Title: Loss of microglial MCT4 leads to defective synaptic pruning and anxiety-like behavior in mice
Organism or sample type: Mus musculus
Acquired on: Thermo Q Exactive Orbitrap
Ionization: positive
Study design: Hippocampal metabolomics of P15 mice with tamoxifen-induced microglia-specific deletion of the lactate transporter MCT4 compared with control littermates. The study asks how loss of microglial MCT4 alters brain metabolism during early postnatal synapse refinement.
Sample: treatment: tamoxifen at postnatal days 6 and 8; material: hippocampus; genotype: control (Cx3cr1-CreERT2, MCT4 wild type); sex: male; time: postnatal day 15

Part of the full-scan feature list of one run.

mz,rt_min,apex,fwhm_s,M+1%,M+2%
610.336,2.43,2.7e3,7,-,-
394.875,2.43,2.6e3,8,-,-
92.508,2.43,2.5e3,4,-,-
494.810,2.43,2.5e3,8,-,-
302.306,2.43,2.4e3,10,-,-
796.620,2.43,2.4e3,8,-,-
101.071,2.44,4.5e5,12,-,-
124.087,2.44,9.4e4,7,-,-
84.508,2.44,4.8e4,6,-,-
816.555,2.44,3.9e4,11,53,15
858.602,2.44,8.3e3,25,-,-
90.177,2.44,5.7e3,12,-,-
87.399,2.44,5.3e3,7,-,-
778.539,2.44,5.2e3,16,-,-
726.542,2.44,5.0e3,8,-,-
84.731,2.44,4.7e3,8,-,-
81.729,2.44,3.5e3,6,-,-
840.554,2.44,3.1e3,7,-,-
836.545,2.44,3.1e3,5,-,-
281.190,2.44,3.0e3,4,-,-
746.513,2.44,2.9e3,27,-,-
85.393,2.44,2.7e3,3,-,-
84.284,2.44,2.5e3,4,-,-
667.607,2.44,2.4e3,7,-,-
840.640,2.44,2.4e3,8,-,-
397.325,2.44,2.3e3,8,-,-
88.112,2.45,4.2e3,5,-,-
685.204,2.45,3.4e3,12,-,-
228.233,2.46,1.0e5,2,-,-
554.288,2.46,8.8e4,3,30,6
69.045,2.46,3.8e4,7,-,-
74.071,2.46,3.7e4,2,-,-
494.327,2.46,4.2e3,3,-,-
189.053,2.46,3.1e3,6,-,-
84.066,2.46,2.8e3,6,-,-
838.537,2.46,2.6e3,8,-,-
146.981,2.47,2.4e5,2,-,-
330.229,2.47,8.1e3,4,-,-
307.212,2.47,4.5e3,4,-,-
760.643,2.47,4.2e3,6,-,-
849.560,2.48,3.2e3,6,-,-
135.117,2.49,2.4e3,4,-,-
254.248,2.50,3.3e5,2,17,-
174.128,2.50,7.4e3,2,-,-
413.306,2.50,5.2e3,3,-,-
367.336,2.51,2.2e5,5,29,4
124.923,2.51,4.4e3,8,-,-
285.258,2.51,3.7e3,6,-,-
408.363,2.51,3.2e3,4,-,-
136.048,2.51,2.7e3,12,-,-
84.911,2.51,2.6e3,3,-,-
686.203,2.51,2.5e3,11,-,-
265.159,2.51,5.3e3,5,-,-
84.731,2.51,4.1e3,3,-,-
385.253,2.51,2.8e3,4,-,-
502.293,2.52,5.7e4,5,28,-
644.495,2.52,3.3e3,3,-,-
383.331,2.52,3.1e3,6,-,-
85.393,2.52,3.1e3,7,-,-
168.978,2.52,2.4e3,3,-,-
312.327,2.52,2.3e3,2,-,-
83.058,2.53,1.1e4,2,-,-
379.300,2.53,2.6e3,4,-,-
84.066,2.54,2.3e3,4,-,-
280.264,2.55,2.9e5,2,19,1
526.293,2.55,1.6e5,4,31,5
530.288,2.55,5.2e4,3,32,5
263.237,2.55,2.4e4,2,-,-
556.443,2.55,8.1e3,2,-,-
89.507,2.55,7.4e3,6,-,-
87.399,2.55,5.5e3,2,-,-
424.343,2.55,3.0e3,12,-,-
165.983,2.55,2.7e3,16,-,-
548.275,2.55,2.7e3,6,-,-
381.317,2.55,2.5e3,5,-,-
105.042,2.56,2.6e5,3,-,-
124.087,2.56,1.1e5,7,-,-
114.066,2.56,7.8e4,3,-,-
104.107,2.56,7.5e4,3,-,-
74.071,2.56,6.0e4,2,-,-
79.990,2.56,2.9e4,3,-,-
86.097,2.56,2.4e4,3,-,-
84.619,2.56,2.3e4,13,-,-
704.523,2.56,2.2e4,7,41,-
111.020,2.56,2.2e4,33,-,-
746.607,2.56,1.6e4,30,-,-
74.097,2.56,1.6e4,6,-,-
110.522,2.56,1.4e4,11,-,-
468.390,2.56,1.3e4,3,-,-
84.506,2.56,1.2e4,2,-,-
837.621,2.56,1.1e4,5,-,-
746.569,2.56,9.6e3,16,-,-
152.022,2.56,8.2e3,4,-,-
106.951,2.56,8.1e3,5,-,-
678.507,2.56,7.7e3,17,-,-
173.079,2.56,6.3e3,4,-,-
884.544,2.56,5.6e3,8,-,-
190.912,2.56,5.5e3,3,-,-
666.604,2.56,4.0e3,9,50,-
411.741,2.56,3.0e3,3,-,-
